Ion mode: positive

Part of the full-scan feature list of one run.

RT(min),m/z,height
8.15,766.563,1.8e4
8.15,265.253,1.8e4
8.15,697.793,1.4e4
8.15,339.182,1.2e4
8.15,768.577,1.2e4
8.15,301.076,1.0e4
8.15,798.541,9.2e3
8.15,638.451,8.7e3
8.15,678.504,7.3e3
8.15,796.605,6.3e3
8.15,184.073,6.2e3
8.15,896.537,5.7e3
8.15,769.486,4.8e3
8.15,463.203,4.4e3
8.15,700.488,5.8e4
8.15,449.288,4.4e4
8.15,405.261,3.7e4
8.15,854.564,3.1e4
8.15,415.220,2.5e4
8.15,782.851,2.2e4
8.15,835.664,1.8e4
8.15,820.513,1.6e4
8.15,728.573,1.3e4
8.15,870.520,7.9e3
8.15,752.796,7.8e3
8.15,327.225,7.5e3
8.15,776.521,7.3e3
8.15,796.593,6.3e3
8.15,740.527,5.7e3
8.15,792.580,5.5e3
8.15,567.366,5.4e3
8.15,778.817,5.2e3
8.15,791.531,4.8e3
8.15,745.483,4.5e3
8.15,337.105,4.4e3
8.15,880.580,4.3e3
8.15,693.444,4.2e3
8.16,581.366,3.2e4
8.16,794.501,1.2e4
8.16,846.521,1.2e4
8.16,812.546,8.1e3
8.16,569.381,7.3e3
8.16,790.541,4.9e3
8.17,494.317,9.7e3
8.17,872.534,5.4e3
8.19,393.238,9.6e3
8.20,713.448,4.3e3
8.20,365.302,6.1e3
8.21,701.557,3.4e4
8.22,383.204,9.8e3
8.22,681.576,5.1e3
8.22,310.309,2.7e4
8.23,284.295,3.1e4
8.23,217.107,6.8e3
8.23,651.565,5.9e3
8.24,451.317,4.9e4
8.24,496.374,5.8e3
8.24,730.535,5.0e4
8.24,788.612,6.7e3
8.27,194.153,1.5e4
8.27,719.625,8.5e3
8.27,354.285,6.8e3
8.28,719.631,8.6e3
8.29,512.502,6.3e3
8.29,445.335,4.3e3
8.30,336.324,8.2e3
8.30,217.104,8.9e3
8.31,568.427,1.1e4
8.31,494.564,1.0e4
8.31,889.526,5.3e3
8.32,229.139,8.8e3
8.32,229.142,8.4e3
8.33,428.335,7.8e3
8.33,472.364,6.7e3
8.34,280.098,4.3e3
8.34,217.107,9.0e3
8.36,832.583,1.9e4
8.36,790.545,4.3e3
8.37,610.577,5.5e3
8.37,341.307,1.5e4
8.37,312.092,4.3e3
8.38,806.564,7.4e4
8.38,341.303,1.4e4
8.39,633.150,8.2e3
8.40,425.215,7.9e3
8.41,748.525,5.9e3
8.43,299.140,2.2e4
8.43,585.269,9.8e3
8.43,607.253,8.6e3
8.43,584.262,7.3e3
8.44,820.608,4.3e3
8.45,357.137,7.4e3
8.46,776.585,1.0e4
8.47,732.559,2.0e4
8.47,229.142,9.0e3
8.47,737.514,6.7e3
8.48,567.378,2.0e4
8.49,688.533,2.8e4
8.49,693.487,1.2e4
8.51,284.297,1.3e4
